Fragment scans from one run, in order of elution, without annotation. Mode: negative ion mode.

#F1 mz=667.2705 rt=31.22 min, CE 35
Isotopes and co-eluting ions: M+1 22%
242.2571 3
256.1415 5
282.2343 4
330.3311 19
396.3356 5
410.2908 19
440.3381 82
569.3103 100
648.3541 4
649.3500 4

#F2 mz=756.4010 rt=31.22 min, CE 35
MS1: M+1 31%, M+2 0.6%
496.3801 15
582.3372 10
600.4062 13
624.4593 100
625.5327 77
714.4685 15
715.4807 15
738.3878 22
739.4617 49
740.5475 29

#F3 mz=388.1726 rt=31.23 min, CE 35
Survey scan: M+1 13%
128.0293 12
239.0795 6
241.1465 100
256.2695 1
257.2080 5
259.2274 1
308.3120 4
352.1907 19
369.3805 3
370.2909 28

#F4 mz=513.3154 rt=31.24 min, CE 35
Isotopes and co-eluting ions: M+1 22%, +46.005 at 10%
173.1514 5
268.2204 4
399.4348 8
435.3323 5
437.3991 6
453.3694 8
454.4248 8
471.3934 52
479.3685 47
496.3946 100

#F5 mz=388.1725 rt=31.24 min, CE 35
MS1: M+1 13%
128.0575 12
197.1002 1
239.1150 4
241.1321 100
257.1277 7
308.3465 3
352.2709 17
370.2285 31

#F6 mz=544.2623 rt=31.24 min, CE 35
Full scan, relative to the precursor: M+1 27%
202.1129 3
298.1964 3
397.2643 46
410.3522 3
415.2839 100
428.3305 6
482.3032 2
499.3939 5
525.3735 37
526.3184 68

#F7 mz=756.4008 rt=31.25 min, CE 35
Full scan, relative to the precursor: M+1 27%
496.4253 12
582.4390 8
600.4276 13
624.4591 100
625.4680 43
714.4439 18
715.4467 9
738.4854 27
739.4666 45
740.5212 15

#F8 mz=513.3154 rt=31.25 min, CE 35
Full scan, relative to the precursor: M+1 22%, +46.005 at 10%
173.0804 7
399.4215 11
453.4758 7
454.4545 8
471.4565 49
472.4534 14
479.3383 41
480.4339 13
496.3541 100
497.3633 29

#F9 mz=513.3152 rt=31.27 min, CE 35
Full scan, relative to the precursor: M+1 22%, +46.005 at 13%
173.1005 6
268.0967 3
399.4553 7
435.3963 3
437.3951 4
453.3903 8
454.3914 6
471.4047 47
479.3288 45
496.3443 100

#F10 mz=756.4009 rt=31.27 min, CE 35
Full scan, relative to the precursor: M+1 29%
496.4951 16
582.3969 9
600.4619 11
624.4308 100
642.4338 7
696.4589 5
714.4962 18
721.4401 5
738.4747 28
739.4505 30

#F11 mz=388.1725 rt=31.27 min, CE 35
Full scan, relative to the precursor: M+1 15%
127.9230 12
239.0359 6
241.2034 100
257.0469 5
308.2369 3
352.1627 17
370.1834 26

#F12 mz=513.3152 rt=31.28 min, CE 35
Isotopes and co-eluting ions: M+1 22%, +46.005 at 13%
340.3132 10
399.4559 11
453.5155 18
455.5037 9
471.3389 71
472.4150 50
479.3691 49
480.4875 36
496.3510 86
497.3774 100

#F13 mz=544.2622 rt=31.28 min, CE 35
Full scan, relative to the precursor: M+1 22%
184.0609 3
202.0564 3
298.2488 3
397.3361 53
413.3202 3
415.3975 100
482.3292 3
499.4045 3
525.4292 35
526.3199 66

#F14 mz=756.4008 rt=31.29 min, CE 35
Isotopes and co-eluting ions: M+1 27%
468.3179 5
496.3785 15
582.4216 11
600.4185 11
624.4233 100
642.5396 6
714.5161 19
721.4871 5
738.4234 34
739.5029 31

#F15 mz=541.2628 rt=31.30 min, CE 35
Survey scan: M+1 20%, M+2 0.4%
266.2672 2
284.1987 5
311.1649 5
350.3716 1
351.3605 4
366.3723 12
371.3571 2
394.2115 17
412.2714 100
497.3783 3

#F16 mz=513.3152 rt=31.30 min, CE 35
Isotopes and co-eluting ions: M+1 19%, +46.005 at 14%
399.4174 9
437.3356 6
453.4072 8
454.4102 10
471.4025 51
472.4885 12
479.3433 43
480.3502 11
496.3755 100
497.4677 26

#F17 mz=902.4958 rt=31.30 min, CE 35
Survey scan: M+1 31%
388.3188 100
513.3988 96
837.6422 36
838.5793 46
840.5473 16
857.5200 21
858.5093 32
883.5262 30
884.4391 69
893.1529 27

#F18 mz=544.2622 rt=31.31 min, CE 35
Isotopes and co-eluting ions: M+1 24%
184.0855 3
202.1224 4
396.6532 4
397.3857 56
413.4086 5
414.6552 19
415.3367 100
499.5137 3
525.4083 35
526.3265 75

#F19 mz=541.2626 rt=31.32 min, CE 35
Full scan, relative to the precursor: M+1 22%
266.2988 3
284.1497 4
311.3023 5
351.3293 4
366.3953 14
371.2502 2
394.2197 13
412.3265 100
497.4763 2
523.2551 1

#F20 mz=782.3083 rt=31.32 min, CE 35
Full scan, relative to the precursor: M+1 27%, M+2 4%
397.3629 20
526.3470 23
609.2053 8
642.3557 8
651.3389 27
666.4199 7
684.4371 100
740.3848 12
764.3055 8
765.4641 10

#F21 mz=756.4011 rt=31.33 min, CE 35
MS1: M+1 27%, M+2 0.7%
468.3535 5
496.4011 17
513.5700 5
582.4570 7
600.4407 11
624.4171 100
642.5009 7
714.5372 19
738.4905 27
739.5280 29

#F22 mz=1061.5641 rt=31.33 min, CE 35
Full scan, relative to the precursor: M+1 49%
336.3795 5
354.2889 17
451.2585 9
704.5012 12
711.4215 63
783.4254 4
801.4753 100
930.4828 5
1043.4873 48
1044.6025 12

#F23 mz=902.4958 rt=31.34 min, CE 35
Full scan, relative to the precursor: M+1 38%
388.2067 74
513.3334 100
645.4481 7
756.7405 7
820.4462 11
837.4869 15
838.5996 25
858.6248 7
883.4494 26
884.4536 62

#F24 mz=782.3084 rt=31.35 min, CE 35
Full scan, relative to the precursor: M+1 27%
397.3123 20
526.3479 25
640.4704 7
642.4001 9
651.3064 28
666.3763 8
684.4124 100
740.3388 11
764.3637 8
765.3427 8

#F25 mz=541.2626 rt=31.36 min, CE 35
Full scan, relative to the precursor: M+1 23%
266.2408 3
284.2043 5
311.2211 4
351.3322 3
366.3384 11
371.2966 3
394.2274 16
412.3224 100
497.4799 2
524.2663 1

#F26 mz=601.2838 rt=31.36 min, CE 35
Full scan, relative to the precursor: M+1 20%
339.2530 13
357.2893 7
436.3063 6
454.2859 59
455.2949 2
472.3310 55
565.5460 2
566.3848 6
583.3369 100
584.3522 27

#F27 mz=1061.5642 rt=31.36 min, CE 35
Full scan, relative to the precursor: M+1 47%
336.3239 6
354.2871 19
451.3013 11
704.4785 13
711.4065 68
783.5635 5
801.4482 100
930.4365 6
1043.5111 47
1044.5465 13

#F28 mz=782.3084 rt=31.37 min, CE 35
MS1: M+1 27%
397.3111 18
526.3783 22
609.2953 8
651.2744 28
667.4468 10
684.3826 100
685.4852 48
740.3782 12
764.3436 7
765.3633 22

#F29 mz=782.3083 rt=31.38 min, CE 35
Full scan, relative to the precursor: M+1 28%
397.3223 19
508.3823 8
526.3559 21
640.4361 8
651.3818 26
666.3943 7
684.3963 100
740.3615 13
764.2806 8
765.4021 8

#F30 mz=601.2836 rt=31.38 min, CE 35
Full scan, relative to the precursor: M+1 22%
339.2681 11
357.2885 9
436.3362 8
454.3246 64
455.3723 2
472.3329 61
565.2380 3
566.3662 9
583.3672 100
584.3947 23

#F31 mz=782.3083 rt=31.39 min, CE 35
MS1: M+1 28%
397.2710 20
526.3580 21
651.3005 28
652.4122 8
667.4023 8
684.4133 100
685.4923 39
740.3484 12
764.3145 8
765.3525 19

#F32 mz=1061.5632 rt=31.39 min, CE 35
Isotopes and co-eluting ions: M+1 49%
336.3539 6
354.3359 21
451.3532 11
704.5201 11
711.5186 66
801.5299 100
839.5289 6
930.5386 7
1043.5095 44
1044.5817 11

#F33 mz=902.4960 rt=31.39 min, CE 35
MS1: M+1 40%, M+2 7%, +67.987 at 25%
388.3193 50
513.4302 100
644.4146 7
819.7177 10
820.6572 15
837.5392 24
838.4385 44
858.4131 15
883.5231 19
884.4872 66

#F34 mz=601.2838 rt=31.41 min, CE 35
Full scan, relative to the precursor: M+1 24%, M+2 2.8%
339.3093 13
357.3894 8
436.2812 5
454.3765 66
455.4232 2
472.3248 60
565.4137 2
566.3544 8
583.3587 100
584.4407 25

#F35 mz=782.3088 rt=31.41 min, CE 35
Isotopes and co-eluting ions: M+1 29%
397.3233 19
526.3784 24
651.3347 30
652.3654 9
667.4103 9
684.4028 100
685.3964 46
740.3507 11
764.3649 8
765.3524 17

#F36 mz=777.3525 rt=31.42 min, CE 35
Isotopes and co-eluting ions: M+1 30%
531.2030 15
594.4397 17
614.2798 17
695.3219 28
732.7491 30
733.6431 25
741.4560 18
746.0338 26
758.3699 19
759.4334 100

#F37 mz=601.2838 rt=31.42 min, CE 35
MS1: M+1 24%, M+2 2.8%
339.3120 9
357.2283 7
454.2952 59
455.3016 15
472.3011 57
473.4156 14
566.4038 5
583.3942 100
584.3459 50
585.3943 6

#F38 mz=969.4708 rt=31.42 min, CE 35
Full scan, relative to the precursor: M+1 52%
370.2985 2
484.3179 2
568.4333 7
598.4113 13
604.3251 16
621.3967 2
735.5129 4
921.5593 2
939.5187 100
951.4894 22

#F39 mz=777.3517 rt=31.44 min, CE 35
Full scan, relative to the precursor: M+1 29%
564.4824 20
588.5749 16
598.6469 51
602.0863 63
604.0184 42
635.6753 47
647.9317 51
732.6203 100
740.3718 80
759.2844 46

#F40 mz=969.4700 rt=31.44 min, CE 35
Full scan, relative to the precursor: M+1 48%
484.2683 2
568.3606 9
598.3968 11
604.3480 16
621.4446 4
735.5295 4
774.4080 2
921.6218 2
939.4796 100
951.5838 25

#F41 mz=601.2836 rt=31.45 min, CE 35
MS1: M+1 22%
339.3044 9
436.3624 6
454.3200 57
455.2756 16
472.3661 55
473.3401 12
566.3387 7
583.3777 100
584.3613 51
585.4095 6

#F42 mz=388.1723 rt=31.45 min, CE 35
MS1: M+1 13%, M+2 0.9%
128.0580 12
239.1462 5
241.1558 100
242.1146 13
257.1024 8
308.2264 3
352.2133 16
353.1688 3
370.1882 35
371.2872 5

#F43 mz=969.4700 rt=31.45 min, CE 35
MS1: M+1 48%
568.3615 9
598.4349 19
599.3808 6
604.3885 23
605.4089 7
735.4466 6
939.5298 100
940.5218 68
951.4778 30
952.5581 22

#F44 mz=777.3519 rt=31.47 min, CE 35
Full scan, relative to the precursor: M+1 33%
401.2848 17
658.1330 27
697.6684 23
715.5572 33
716.5515 18
733.0720 20
735.5308 28
758.4650 11
759.4017 100
760.1188 23

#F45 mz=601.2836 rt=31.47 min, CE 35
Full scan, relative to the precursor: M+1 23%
339.2991 10
357.3137 6
454.3024 54
455.3354 15
472.3387 55
473.3333 11
566.3959 6
583.3502 100
584.3175 48
585.4737 5

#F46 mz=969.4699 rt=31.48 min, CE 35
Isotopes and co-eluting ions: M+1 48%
370.2581 2
568.3706 8
598.4558 11
604.4374 14
621.4737 2
700.4518 3
735.5437 5
921.4299 2
939.5015 100
951.4583 33

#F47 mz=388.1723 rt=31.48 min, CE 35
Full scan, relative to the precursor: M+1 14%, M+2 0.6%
127.9704 14
239.1545 6
241.1027 100
242.2194 16
257.0853 7
308.2319 2
352.1835 17
353.2111 4
370.2289 37
371.1604 7

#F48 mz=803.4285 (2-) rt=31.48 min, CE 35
339.2519 10
454.2491 11
629.0966 17
677.7369 29
686.7116 21
735.1949 30
746.2342 100
1134.5957 17
1135.6141 6
1494.0366 6

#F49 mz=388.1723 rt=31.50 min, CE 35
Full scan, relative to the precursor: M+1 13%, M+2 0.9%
128.0110 12
239.1457 5
241.1448 100
242.2222 11
257.0847 7
308.3348 3
352.1672 16
353.2829 4
370.2050 36
371.1835 5

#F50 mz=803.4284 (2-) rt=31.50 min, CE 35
339.2930 10
454.3636 10
628.9235 14
629.5760 8
677.6846 30
686.6743 22
726.1564 9
735.2557 31
746.2252 100
1134.6344 23

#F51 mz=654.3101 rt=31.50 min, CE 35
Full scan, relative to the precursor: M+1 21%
240.1517 10
337.2070 6
355.3236 10
452.2631 10
470.3445 48
539.3841 37
618.3949 6
636.3597 100
637.3259 20
644.5145 8

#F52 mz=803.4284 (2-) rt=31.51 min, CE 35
339.2772 9
629.1359 17
677.5589 21
686.6844 28
735.2808 37
746.2715 100
747.0841 11
794.5518 11
1134.5905 17
1135.7249 11

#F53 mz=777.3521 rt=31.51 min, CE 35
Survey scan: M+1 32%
407.3010 41
518.2403 59
604.4225 43
632.5248 100
646.3094 45
663.4153 41
736.2945 42
742.6942 56
760.5651 63
761.6229 74

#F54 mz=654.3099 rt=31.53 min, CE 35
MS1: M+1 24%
240.1210 10
337.2412 7
355.3124 10
452.3098 11
470.3085 48
503.4243 5
539.4495 35
618.3094 5
636.3635 100
637.3071 24

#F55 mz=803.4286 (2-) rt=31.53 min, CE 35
339.2570 10
454.3818 11
628.9993 16
677.6682 31
686.4135 16
687.1148 9
725.9616 9
735.1637 35
746.2281 100
1134.6173 17

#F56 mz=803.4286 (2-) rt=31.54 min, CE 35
454.3531 13
629.1425 16
677.7125 37
686.7245 23
726.2672 14
735.2301 36
746.2455 100
747.1312 15
794.6407 18
1134.5421 24

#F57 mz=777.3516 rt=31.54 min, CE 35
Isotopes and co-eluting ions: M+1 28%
308.2606 93
518.2610 52
589.4540 65
632.6526 85
669.3112 32
733.3392 39
736.3765 33
747.8284 69
759.7637 83
760.4186 100

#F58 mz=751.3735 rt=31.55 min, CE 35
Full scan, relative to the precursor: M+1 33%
494.4107 8
511.5038 7
577.3695 13
580.3962 11
595.3902 36
691.4201 21
709.4576 55
716.4285 19
733.3574 100
734.4315 19

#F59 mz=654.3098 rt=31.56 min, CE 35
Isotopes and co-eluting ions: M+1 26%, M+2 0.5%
240.1051 10
337.1689 6
355.2197 9
452.3097 10
470.3188 46
503.3522 5
539.4424 29
618.3912 7
636.3581 100
637.3096 19

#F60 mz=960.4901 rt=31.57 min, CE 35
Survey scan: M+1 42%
420.3979 24
442.2910 10
539.3239 10
556.3983 6
574.3337 14
693.5235 9
912.5550 13
930.5483 100
942.4749 66
943.4424 17

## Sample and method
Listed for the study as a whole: food metagenome, blank sample
Acquired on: LTQ-FT (Thermo Fisher Scientific)
Sample: organism: food metagenome; food: Cheeses (processed)
Data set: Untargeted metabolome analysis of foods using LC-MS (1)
